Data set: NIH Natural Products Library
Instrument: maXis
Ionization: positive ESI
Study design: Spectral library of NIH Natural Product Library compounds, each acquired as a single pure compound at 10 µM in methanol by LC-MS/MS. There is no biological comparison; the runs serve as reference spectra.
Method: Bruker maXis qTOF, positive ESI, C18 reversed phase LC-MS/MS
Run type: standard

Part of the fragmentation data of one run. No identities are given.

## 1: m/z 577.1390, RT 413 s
(98.0758; 48) (131.1697; 28) (143.0182; 38) (222.9499; 35) (240.9635; 100) (241.9566; 22) (242.9499; 25) (242.9762; 25) (243.9513; 38) (300.8694; 28)
(395.1701; 18) (403.2863; 28) (409.1448; 77) (410.1580; 24) (411.1480; 38) (412.8387; 31) (497.4867; 29) (523.3119; 35) (526.7367; 39) (557.3859; 27)
(574.4014; 25) (575.4009; 85)

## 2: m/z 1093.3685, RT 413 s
(168.9417; 10) (222.9439; 12) (240.9604; 30) (242.9546; 18) (277.9219; 12) (328.1143; 11) (345.8322; 13) (362.3129; 11) (409.1530; 36) (411.1442; 36)
(412.1313; 11) (415.0942; 12) (438.1540; 11) (534.8712; 12) (550.1826; 11) (568.0511; 12) (577.3292; 100) (578.3362; 28) (579.3338; 55) (579.4005; 11)
(580.3269; 19) (581.3448; 19)

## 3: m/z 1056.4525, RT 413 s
(537.3930; 100) (538.3973; 85) (539.3952; 44) (540.3974; 12)

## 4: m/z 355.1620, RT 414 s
(133.0664; 82) (144.0040; 100) (163.0805; 82) (169.1572; 61) (170.9584; 61) (178.0701; 63) (217.0024; 63) (234.1118; 21) (317.0093; 9) (351.9817; 41)

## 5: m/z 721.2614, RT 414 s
(150.9695; 61) (208.1064; 85) (211.1552; 57) (269.2745; 80) (293.9881; 85) (320.8587; 46) (330.2386; 85) (357.1383; 100) (385.1776; 50) (399.1888; 43)
(405.8571; 80) (435.2476; 98) (452.2137; 63) (452.5185; 65) (525.2725; 78) (543.3750; 83) (563.3799; 70) (624.8276; 41) (641.3478; 59) (661.5804; 41)
(668.9983; 54) (711.3664; 85)

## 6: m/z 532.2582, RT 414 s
(105.0044; 28) (115.0194; 26) (120.0575; 35) (143.0169; 100) (145.0257; 35) (146.0653; 22) (198.9781; 26) (203.0783; 26) (211.0193; 25) (216.9848; 29)
(217.0933; 37) (234.9974; 37) (329.1576; 43) (329.2154; 27) (330.2201; 30) (374.9384; 21) (385.1641; 47) (386.1782; 27) (403.1872; 22) (529.3857; 26)
(529.9766; 23) (530.3249; 21)

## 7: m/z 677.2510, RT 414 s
(133.0986; 37) (180.9419; 43) (183.0927; 35) (255.2265; 28) (262.0536; 43) (263.0501; 32) (384.2524; 28) (385.1854; 46) (403.1312; 29) (444.1493; 30)
(510.9084; 28) (537.3999; 100) (538.3919; 68) (542.4012; 38) (550.5571; 38) (580.2413; 30) (595.9950; 30) (612.8413; 29) (616.2111; 36) (617.0018; 34)
(670.8115; 29) (675.4706; 34)

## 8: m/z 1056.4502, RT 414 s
(537.3946; 100) (538.3980; 79) (539.3952; 38) (540.3975; 9)

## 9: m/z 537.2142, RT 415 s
(98.8818; 34) (110.9787; 35) (162.9764; 35) (164.0045; 41) (166.9590; 34) (216.9847; 55) (218.8653; 38) (234.9921; 36) (236.9955; 35) (268.9677; 36)
(274.2914; 37) (332.8257; 35) (369.2081; 100) (370.2119; 50) (386.1783; 36) (392.2408; 41) (412.8437; 34) (504.8448; 35) (511.2454; 34) (517.4473; 38)
(531.9397; 38) (533.8740; 40)

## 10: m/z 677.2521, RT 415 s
(155.0141; 38) (164.9975; 33) (231.8972; 38) (243.9456; 33) (249.0075; 34) (259.1493; 31) (322.8691; 29) (466.6797; 36) (481.2578; 40) (536.3740; 27)
(537.3961; 100) (538.3914; 56) (539.3878; 30) (599.3623; 31) (609.2354; 34) (610.4937; 40) (613.6893; 29) (617.3630; 27) (628.5547; 33) (634.3369; 31)
(665.4615; 31) (666.6224; 30)

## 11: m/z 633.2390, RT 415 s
(122.0986; 48) (149.0949; 54) (170.9819; 51) (205.9216; 49) (226.9503; 100) (259.0595; 75) (261.9023; 48) (308.8906; 49) (326.1460; 45) (330.1045; 54)
(340.3255; 49) (403.1833; 46) (437.2201; 43) (437.2473; 49) (480.8755; 45) (507.6068; 70) (567.4359; 48) (574.8034; 72) (606.7228; 45) (615.8804; 49)
(630.6371; 49) (631.6071; 45)

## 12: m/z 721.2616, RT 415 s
(158.9666; 52) (177.1153; 100) (188.9012; 67) (239.0497; 67) (252.9867; 54) (272.8955; 72) (274.1002; 69) (288.9323; 67) (306.1055; 84) (369.2031; 57)
(397.0961; 52) (480.7358; 64) (503.1951; 59) (517.5055; 61) (537.3746; 54) (574.3311; 54) (579.4460; 66) (625.2856; 59) (651.9814; 70) (654.7642; 79)
(716.0297; 48) (718.9938; 57)

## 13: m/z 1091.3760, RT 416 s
(170.9377; 9) (182.9743; 9) (184.8853; 10) (225.1071; 10) (240.9576; 41) (242.9557; 26) (254.8610; 10) (286.9633; 12) (409.1466; 44) (410.1502; 15)
(411.0744; 10) (411.1435; 18) (513.1011; 11) (577.3308; 100) (577.4451; 10) (578.3353; 69) (579.3372; 67) (579.3956; 12) (579.8167; 10) (580.3276; 13)
(581.3354; 20) (613.1520; 11)

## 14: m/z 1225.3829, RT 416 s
(188.0515; 6) (234.8129; 7) (240.9541; 17) (244.9476; 7) (376.2153; 8) (409.1488; 26) (411.1421; 11) (428.1476; 7) (452.8066; 8) (537.2916; 7)
(537.3828; 12) (538.3763; 10) (539.3973; 8) (577.3320; 100) (578.3334; 22) (579.3383; 36) (580.3475; 15) (581.3454; 6) (701.0795; 6) (709.3823; 22)
(710.3852; 13) (711.3861; 17)

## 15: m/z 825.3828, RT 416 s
(175.9544; 20) (226.9479; 21) (227.1183; 24) (242.9271; 23) (251.1761; 21) (278.9055; 28) (311.2000; 20) (311.2514; 56) (312.2577; 25) (315.9013; 20)
(331.8788; 22) (385.1739; 24) (417.0316; 20) (443.8349; 20) (502.2045; 28) (535.7058; 26) (537.3892; 100) (537.4507; 21) (538.3920; 55) (539.3849; 23)
(627.9062; 24) (711.9932; 22)

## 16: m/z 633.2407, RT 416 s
(109.1038; 62) (148.9636; 60) (173.1382; 72) (214.9316; 65) (217.2634; 87) (242.9642; 58) (273.1124; 63) (274.9739; 82) (309.1073; 65) (331.7698; 67)
(342.3292; 60) (352.8559; 58) (374.0333; 58) (419.2168; 60) (431.3697; 72) (449.9015; 67) (496.0104; 62) (519.3819; 100) (545.4414; 70) (593.3740; 63)
(625.1957; 68) (631.6218; 72)

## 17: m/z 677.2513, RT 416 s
(128.9501; 41) (163.1110; 45) (184.8858; 43) (202.8656; 48) (204.9573; 59) (250.8795; 40) (252.8726; 34) (303.1562; 48) (317.9952; 35) (406.1298; 44)
(443.1221; 37) (515.4839; 37) (527.3681; 45) (537.3923; 90) (538.3876; 100) (539.4045; 69) (551.3138; 34) (606.8303; 31) (620.4622; 35) (631.4160; 34)
(662.6301; 35) (675.4380; 43)

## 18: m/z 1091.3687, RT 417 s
(143.0169; 8) (240.9179; 6) (240.9595; 28) (242.9534; 16) (244.9693; 6) (312.8807; 6) (340.8689; 6) (348.7071; 7) (369.4286; 6) (402.8435; 7)
(409.1497; 12) (410.1383; 9) (411.1440; 11) (434.9943; 7) (439.1451; 6) (577.3350; 100) (577.4863; 9) (578.0667; 6) (578.3392; 25) (579.3291; 40)
(597.1761; 6) (679.8093; 6)

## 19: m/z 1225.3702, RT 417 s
(156.0167; 8) (175.9966; 7) (190.0817; 9) (222.9443; 7) (240.9586; 7) (351.0898; 7) (352.9045; 7) (409.1488; 16) (410.1446; 11) (537.3920; 12)
(566.6583; 7) (572.0912; 9) (576.1590; 8) (577.1674; 10) (577.3344; 100) (578.3363; 43) (579.3312; 27) (580.3307; 24) (581.3511; 11) (709.3820; 30)
(710.3810; 18) (711.3743; 18)

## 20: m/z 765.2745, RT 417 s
(192.9879; 43) (193.0846; 37) (201.9679; 69) (207.1142; 56) (249.1644; 54) (281.2936; 47) (291.8795; 59) (520.1396; 44) (537.3963; 100) (538.3713; 62)
(538.4037; 56) (539.3924; 47) (546.8553; 43) (561.1475; 37) (565.3277; 68) (580.3419; 41) (599.3619; 68) (709.3611; 44) (716.9296; 50) (762.5624; 46)
(763.4256; 57) (763.5190; 41)

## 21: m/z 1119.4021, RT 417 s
(145.8369; 12) (158.9665; 9) (171.1145; 9) (192.9685; 9) (218.8828; 9) (279.7869; 11) (291.1658; 9) (323.2731; 10) (338.3381; 15) (439.1154; 8)
(489.9343; 12) (536.3644; 13) (537.1621; 12) (537.3895; 100) (537.7665; 10) (538.3956; 28) (539.3957; 9) (541.4003; 9) (601.3613; 9) (626.7543; 10)
(633.8345; 9) (634.4610; 10)

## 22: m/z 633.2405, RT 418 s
(163.0728; 83) (203.9157; 65) (216.9846; 52) (231.9424; 83) (232.9498; 65) (277.1696; 72) (302.2142; 74) (382.8217; 56) (455.3720; 65) (456.3493; 65)
(520.8295; 63) (535.2354; 70) (537.3787; 59) (561.9438; 93) (567.2787; 70) (593.1701; 76) (602.0494; 56) (626.6144; 61) (627.2374; 100) (630.3716; 78)
(630.4565; 59) (631.1463; 81)

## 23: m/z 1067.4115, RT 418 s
(200.9509; 15) (266.1773; 23) (313.1852; 27) (352.9006; 17) (400.7289; 18) (411.0658; 14) (537.3932; 54) (538.4011; 19) (538.4819; 14) (548.8815; 15)
(550.7872; 15) (551.4124; 37) (551.7997; 18) (552.4042; 34) (552.4416; 14) (553.3675; 100) (553.4340; 14) (554.3640; 35) (555.2897; 16) (555.3538; 32)
(556.2806; 13) (556.3140; 18)

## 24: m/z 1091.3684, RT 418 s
(113.0047; 8) (139.1307; 12) (181.0596; 8) (226.9381; 7) (240.9625; 34) (241.9555; 8) (242.9643; 19) (319.9785; 8) (330.8495; 7) (409.1441; 39)
(410.1480; 16) (411.1491; 14) (412.1466; 12) (467.3415; 9) (548.6251; 7) (567.8383; 8) (577.3339; 100) (578.3370; 38) (579.2585; 9) (579.3282; 48)
(580.3405; 20) (582.3293; 8)

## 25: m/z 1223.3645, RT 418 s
(160.8489; 9) (240.9593; 19) (241.9724; 9) (242.9509; 29) (357.1565; 8) (409.1480; 14) (411.1355; 17) (473.4451; 9) (486.1177; 8) (537.3909; 26)
(538.3996; 14) (577.3292; 100) (578.3344; 43) (579.3288; 33) (580.3332; 19) (709.2654; 8) (709.3796; 24) (710.3708; 19) (711.3629; 16) (711.4072; 13)
(712.3714; 11) (714.4268; 8)

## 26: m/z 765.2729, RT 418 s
(128.9546; 48) (184.8959; 48) (249.1449; 38) (250.1808; 55) (267.9760; 48) (353.1474; 44) (395.1942; 29) (403.9546; 28) (431.2703; 44) (507.2924; 40)
(537.3401; 54) (537.3925; 100) (539.8683; 56) (577.3297; 49) (662.4658; 24) (758.7526; 11) (758.9993; 41) (762.4961; 15) (763.4747; 26) (763.5406; 46)

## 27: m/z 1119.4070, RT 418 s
(199.9393; 8) (218.0884; 12) (319.7649; 10) (354.3265; 8) (359.8589; 9) (368.1938; 10) (370.2168; 11) (401.1513; 9) (404.8311; 11) (405.1395; 9)
(413.1628; 10) (429.2392; 8) (437.1094; 8) (457.1192; 9) (514.5487; 10) (537.3911; 100) (538.3951; 63) (539.3932; 23) (603.5341; 8) (606.4427; 8)
(608.3066; 8) (653.6435; 11)

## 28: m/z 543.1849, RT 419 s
(143.0002; 25) (161.0181; 34) (161.1191; 32) (172.9286; 30) (174.9156; 37) (178.9208; 30) (203.0753; 24) (206.9852; 36) (220.9809; 30) (234.9681; 35)
(251.0181; 26) (252.9738; 29) (261.0459; 25) (301.0631; 31) (349.1679; 52) (401.1354; 23) (419.1555; 43) (510.1698; 27) (539.3824; 25) (539.4119; 31)
(540.3426; 33) (540.3969; 100)

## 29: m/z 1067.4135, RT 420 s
(129.9897; 7) (209.0320; 7) (223.2030; 8) (241.1992; 8) (252.8791; 7) (311.1122; 6) (349.3468; 8) (383.1726; 6) (443.9858; 9) (468.8965; 6)
(537.3934; 14) (537.4337; 7) (551.4011; 6) (553.3655; 100) (554.3747; 30) (555.1528; 7) (555.2626; 6) (555.3630; 31) (556.3709; 10) (556.4666; 6)
(639.8167; 6) (985.9169; 7)

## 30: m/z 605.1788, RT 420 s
(171.1068; 16) (303.1390; 21) (345.0709; 13) (369.2107; 18) (371.1598; 13) (372.2573; 17) (451.9811; 16) (452.7557; 14) (463.2935; 22) (467.3377; 11)
(504.4012; 13) (506.9209; 17) (535.2682; 13) (535.3235; 21) (537.1347; 12) (537.3936; 100) (538.3961; 64) (539.3944; 19) (540.6970; 11) (583.4821; 28)
(598.7192; 16) (603.4105; 26)

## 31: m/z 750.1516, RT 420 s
(301.0565; 18) (333.0545; 15) (410.9654; 16) (411.1227; 13) (411.1510; 14) (447.1324; 16) (466.1079; 19) (489.1760; 18) (537.3967; 25) (592.8702; 13)
(654.3160; 27) (693.3474; 41) (694.3490; 20) (695.3368; 26) (709.3799; 100) (710.3859; 92) (710.5070; 14) (711.3771; 64) (712.3873; 40) (713.3622; 14)
(729.3788; 13) (748.4927; 17)

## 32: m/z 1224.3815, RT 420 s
(168.9349; 8) (186.9468; 8) (226.9533; 8) (240.9654; 8) (373.8680; 8) (397.3261; 9) (409.1522; 14) (411.1439; 27) (513.0199; 8) (537.3954; 13)
(538.4044; 13) (559.6920; 7) (576.0733; 9) (577.3357; 100) (578.3349; 44) (579.3343; 68) (580.3364; 39) (581.3402; 9) (709.3802; 30) (710.3683; 17)
(711.3787; 19) (712.3812; 16)

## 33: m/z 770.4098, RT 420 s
(115.0226; 15) (116.0263; 21) (118.9218; 17) (142.9575; 21) (143.0161; 100) (144.0168; 33) (161.0284; 37) (230.1909; 17) (256.2657; 36) (256.9528; 21)
(257.2699; 14) (257.2791; 19) (261.1073; 14) (329.2119; 28) (339.1479; 20) (387.1685; 13) (473.3200; 20) (537.4009; 35) (539.3788; 18) (542.7213; 14)
(664.4351; 17) (767.5160; 17)

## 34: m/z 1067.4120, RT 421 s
(105.0652; 7) (112.9562; 9) (132.8736; 9) (200.9538; 7) (218.9270; 11) (238.9018; 10) (276.8849; 7) (333.1052; 8) (463.8889; 9) (519.0327; 8)
(522.1979; 7) (536.5903; 8) (537.3869; 18) (538.3998; 12) (544.9257; 9) (551.4163; 11) (552.2349; 8) (553.3690; 100) (554.3688; 40) (555.2632; 16)
(555.3637; 13) (556.3844; 11)

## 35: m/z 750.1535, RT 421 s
(147.1146; 11) (216.9144; 12) (251.0876; 10) (269.1014; 11) (303.9919; 13) (315.0527; 18) (332.1216; 11) (505.1880; 16) (537.3895; 11) (689.5522; 13)
(693.3485; 29) (694.3559; 31) (695.3098; 17) (695.9557; 11) (696.3544; 11) (703.9594; 10) (709.3808; 100) (710.3870; 31) (710.5067; 11) (711.3871; 80)
(712.3823; 32) (713.4009; 22)

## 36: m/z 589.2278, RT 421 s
(168.0072; 83) (184.8906; 60) (213.1176; 87) (213.2106; 13) (216.9848; 42) (243.9984; 9) (276.0146; 87) (309.2018; 45) (353.2561; 60) (411.3526; 70)
(426.2346; 96) (471.1270; 77) (481.0760; 40) (483.8432; 66) (490.1635; 64) (517.4108; 75) (545.1254; 51) (586.3699; 62) (586.8713; 100) (587.4019; 53)

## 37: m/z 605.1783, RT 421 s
(117.0540; 17) (134.9441; 14) (190.1259; 19) (204.9887; 12) (209.1816; 12) (231.0039; 15) (310.3087; 15) (332.2086; 14) (386.1782; 14) (407.1854; 13)
(411.3647; 13) (422.6796; 20) (445.1145; 15) (530.9071; 9) (533.4737; 13) (537.3908; 100) (538.4000; 77) (538.5099; 13) (539.3926; 67) (601.3565; 16)
(602.3721; 11) (603.4181; 12)

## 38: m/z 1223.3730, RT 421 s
(179.0327; 9) (240.9577; 12) (242.8649; 8) (409.1463; 34) (410.1409; 8) (411.1478; 19) (420.4157; 8) (454.2814; 8) (528.2872; 8) (537.3882; 22)
(538.3759; 14) (545.7622; 10) (577.3304; 100) (577.4544; 11) (578.3335; 48) (579.3346; 57) (580.3336; 21) (581.3249; 9) (709.3742; 22) (710.3808; 37)
(711.3675; 15) (712.3921; 12)

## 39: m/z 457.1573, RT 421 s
(141.0553; 85) (178.0727; 21) (201.0808; 77) (219.1685; 94) (232.0881; 64) (261.1394; 100) (291.1862; 43) (321.2295; 60) (376.3618; 87) (393.1950; 49)
(395.6932; 11) (445.8580; 81) (449.0787; 74)

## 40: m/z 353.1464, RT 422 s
(97.0476; 45) (99.0617; 22) (100.0646; 100) (121.0996; 41) (216.9814; 34) (310.2203; 30) (324.3361; 10)

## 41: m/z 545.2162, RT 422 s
(162.9337; 51) (164.9357; 47) (165.9340; 42) (180.9468; 100) (182.9431; 65) (217.9910; 42) (231.0003; 39) (232.9609; 51) (233.0093; 46) (234.9586; 84)
(237.9483; 43) (249.9687; 42) (279.0577; 48) (331.1096; 81) (331.1323; 56) (332.1679; 44) (333.1087; 54) (419.1583; 46) (427.1710; 58) (452.2507; 42)
(463.1765; 41) (543.5964; 53)

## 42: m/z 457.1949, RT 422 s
(142.8275; 9) (161.0001; 55) (173.0802; 100) (182.9468; 82) (188.2202; 59) (199.0731; 55) (222.1748; 79) (245.0466; 57) (314.3529; 82) (334.7520; 82)
(371.1550; 57) (400.0472; 54) (413.2430; 48) (417.8722; 89) (425.2316; 9) (453.9623; 38) (454.7365; 9) (455.3287; 55)

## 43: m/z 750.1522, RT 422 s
(235.1264; 9) (253.9619; 8) (269.0975; 7) (360.1377; 11) (488.1595; 7) (521.2466; 8) (537.3911; 10) (631.4288; 12) (653.2971; 11) (654.3038; 14)
(654.3105; 13) (691.2263; 8) (693.3535; 22) (694.3530; 13) (695.3395; 15) (696.6422; 9) (709.3759; 100) (710.3807; 51) (711.3721; 37) (712.3684; 17)
(712.4229; 10) (715.4100; 9)

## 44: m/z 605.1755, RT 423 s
(141.0172; 9) (162.9404; 8) (219.0060; 8) (328.2475; 7) (344.2940; 11) (392.1214; 6) (400.1348; 8) (455.0867; 7) (479.6529; 6) (481.9396; 7)
(483.5270; 9) (489.3299; 8) (536.3679; 8) (537.3908; 100) (537.4562; 6) (537.6454; 12) (538.2916; 10) (538.4000; 34) (539.4001; 16) (540.3937; 9)
(601.4820; 9) (603.3943; 14)

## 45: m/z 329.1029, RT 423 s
(95.0910; 43) (105.0691; 41) (109.9284; 52) (122.9375; 35) (134.9507; 44) (144.9379; 35) (144.9774; 44) (147.9811; 34) (157.0149; 39) (164.9076; 40)
(170.9580; 37) (172.9467; 40) (178.9258; 43) (180.9511; 100) (182.9442; 47) (194.9583; 43) (196.9503; 40) (197.9207; 46) (216.9814; 37) (217.9910; 36)
(231.0020; 41) (288.0559; 36)

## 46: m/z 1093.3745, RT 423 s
(159.1067; 6) (177.2287; 7) (218.8970; 6) (240.9597; 41) (242.9609; 11) (291.8924; 7) (372.8824; 6) (373.2477; 6) (409.1433; 38) (410.1412; 15)
(411.1443; 18) (412.1486; 9) (426.7310; 6) (513.1132; 6) (535.4095; 6) (539.6779; 6) (576.5591; 6) (577.3320; 100) (578.3358; 49) (579.3295; 53)
(579.4228; 7) (580.3302; 16)

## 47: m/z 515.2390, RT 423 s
(95.9664; 2) (98.8519; 3) (100.0467; 3) (105.0011; 25) (106.1039; 2) (106.8494; 2) (109.0974; 3) (114.9104; 2) (115.0211; 29) (115.0662; 3)
(117.0153; 3) (119.0175; 5) (126.9104; 2) (133.0333; 10) (137.9658; 2) (142.8573; 2) (143.0170; 100) (144.0179; 9) (145.0109; 7) (158.9762; 2)
(161.0266; 8) (430.8070; 2)

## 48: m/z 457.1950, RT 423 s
(184.8930; 10) (191.0319; 100) (252.1384; 80) (252.8753; 55) (280.7560; 27) (303.6722; 78) (314.0144; 45) (329.7900; 43) (334.1370; 65) (334.1661; 63)
(339.0628; 67) (373.2209; 59) (386.0679; 18) (407.9319; 92) (450.6778; 76) (455.5583; 25)

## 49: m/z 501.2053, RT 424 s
(183.1408; 73) (192.0045; 57) (199.1294; 27) (203.1119; 51) (214.1121; 69) (227.9553; 43) (316.3712; 100) (342.3176; 51) (346.7840; 34) (362.2182; 22)
(420.8721; 42) (422.2902; 36) (456.3488; 55) (498.8415; 39)

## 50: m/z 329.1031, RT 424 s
(109.0143; 34) (122.9177; 33) (138.9310; 29) (139.0061; 39) (140.9984; 43) (148.9560; 43) (152.9540; 34) (162.9358; 100) (162.9541; 54) (164.9275; 34)
(175.0654; 29) (178.9322; 38) (178.9552; 28) (182.9577; 41) (182.9900; 28) (184.9471; 43) (188.0674; 30) (202.9701; 34) (234.9495; 29) (234.9988; 30)
(252.9988; 34) (313.1721; 29)

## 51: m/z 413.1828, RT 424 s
(162.9430; 63) (217.1064; 58) (235.1509; 54) (237.2646; 76) (297.2863; 100) (304.1406; 58) (333.7224; 23) (338.0919; 56) (355.0832; 38) (361.4023; 7)
(371.1321; 30) (371.6845; 21) (372.7250; 44) (410.3836; 59)

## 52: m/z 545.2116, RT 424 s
(128.9454; 64) (144.9415; 73) (152.9516; 79) (162.9328; 66) (167.0409; 69) (174.9838; 63) (180.9483; 72) (185.0256; 60) (186.9446; 60) (192.1893; 76)
(202.9670; 82) (219.0002; 100) (222.9918; 91) (230.9988; 69) (232.9975; 61) (234.9526; 67) (235.0145; 58) (236.9796; 66) (274.0468; 58) (331.0947; 70)
(363.4199; 90) (543.3879; 98)

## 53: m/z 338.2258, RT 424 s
(96.0425; 37) (109.9430; 13) (118.0204; 23) (120.9858; 23) (122.1005; 31) (123.0656; 26) (137.0979; 33) (137.1352; 42) (139.0108; 42) (150.0877; 31)
(170.1523; 31) (181.1102; 31) (194.0812; 22) (195.0857; 28) (195.8765; 4) (224.1272; 100) (224.1610; 10) (225.1286; 36) (229.1438; 13) (252.2807; 25)

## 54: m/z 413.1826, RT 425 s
(107.9675; 100) (116.9592; 50) (172.0556; 96) (185.0855; 56) (207.2058; 40) (216.9935; 63) (227.2741; 77) (246.9075; 21) (283.2631; 85) (290.7143; 44)
(314.0713; 71) (314.1489; 100) (323.0763; 62) (326.1493; 71) (338.9863; 90) (353.6526; 98) (371.1519; 62) (371.2477; 50) (378.9104; 40) (409.2924; 58)
(410.4044; 35) (410.4448; 27)

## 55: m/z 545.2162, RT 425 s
(116.9312; 46) (128.9592; 45) (142.9193; 39) (160.9247; 42) (162.9361; 42) (214.9490; 39) (220.9858; 47) (223.0394; 43) (232.9990; 48) (236.9554; 39)
(243.1193; 39) (247.1233; 38) (249.0198; 46) (250.1643; 43) (252.9707; 39) (261.0292; 40) (261.1296; 41) (277.1564; 39) (329.1096; 100) (330.1241; 53)
(463.1817; 45) (481.3014; 39)

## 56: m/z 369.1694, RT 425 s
(101.0567; 80) (153.0232; 88) (191.9524; 100) (247.1577; 73) (263.0468; 49) (283.2798; 47) (327.9994; 59) (366.3402; 63)

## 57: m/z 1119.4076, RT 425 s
(128.9478; 5) (226.9521; 8) (265.9534; 11) (268.9315; 5) (346.7882; 5) (347.2109; 5) (359.3042; 5) (395.4041; 5) (400.3904; 6) (401.9491; 5)
(472.2118; 6) (501.7492; 6) (509.0647; 6) (533.3500; 5) (534.4853; 5) (537.1020; 5) (537.3929; 100) (538.3943; 28) (539.3911; 19) (540.3940; 5)
(608.4294; 5) (1020.7329; 5)

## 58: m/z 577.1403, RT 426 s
(107.9696; 18) (143.0217; 20) (186.9530; 18) (196.9423; 16) (240.9618; 48) (242.9547; 100) (242.9951; 20) (250.0888; 20) (346.7697; 16) (409.1388; 34)
(410.1528; 18) (411.1484; 32) (412.1319; 16) (428.2914; 17) (507.3329; 18) (514.5579; 22) (520.2621; 13) (540.3449; 20) (540.8215; 19) (568.2559; 20)
(574.4594; 16) (575.3088; 13)

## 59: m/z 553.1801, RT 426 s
(129.9872; 44) (156.0688; 55) (184.9175; 45) (245.1154; 70) (298.3423; 41) (327.3002; 75) (349.2682; 44) (354.1240; 58) (370.2013; 55) (375.0844; 62)
(403.3185; 39) (411.2674; 46) (419.1756; 64) (453.8695; 42) (482.6526; 33) (499.3309; 41) (544.9017; 44) (548.1913; 29) (550.6218; 54) (551.2712; 33)
(551.3553; 41) (551.6161; 100)

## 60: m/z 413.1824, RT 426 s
(151.1479; 100) (217.1048; 76) (234.9924; 56) (305.8543; 49) (318.0658; 87) (363.8035; 62) (372.6754; 80)

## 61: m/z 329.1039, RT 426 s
(98.9767; 38) (118.9260; 33) (118.9738; 42) (120.9509; 38) (131.0039; 38) (134.9398; 100) (144.9248; 47) (152.9467; 38) (158.9789; 33) (162.9342; 60)
(164.9256; 41) (172.9757; 40) (175.0129; 34) (180.9684; 41) (190.9428; 38) (192.9628; 32) (200.0546; 34) (216.9817; 34) (217.9825; 37) (259.0239; 35)
(326.3863; 44) (327.3975; 32)

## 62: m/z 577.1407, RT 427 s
(102.9077; 35) (168.9424; 68) (170.9322; 30) (186.9501; 77) (193.2393; 25) (196.9393; 30) (223.9675; 31) (224.9485; 37) (232.8039; 46) (240.9564; 100)
(242.9629; 65) (263.8768; 30) (299.8624; 27) (310.3118; 31) (409.1173; 33) (409.1508; 26) (411.1445; 67) (510.2280; 33) (546.2545; 36) (575.3019; 30)
(575.4180; 24) (575.4468; 36)

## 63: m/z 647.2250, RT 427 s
(121.0122; 100) (133.0938; 51) (135.0018; 54) (139.0038; 75) (139.0226; 69) (152.9984; 57) (186.9420; 62) (208.1722; 59) (291.1078; 63) (324.1286; 56)
(349.1789; 62) (365.7725; 49) (391.3183; 68) (401.2308; 47) (404.2424; 68) (487.8083; 60) (492.5231; 63) (537.3842; 50) (579.3204; 46) (639.7099; 53)
(641.8611; 46) (642.2841; 49)
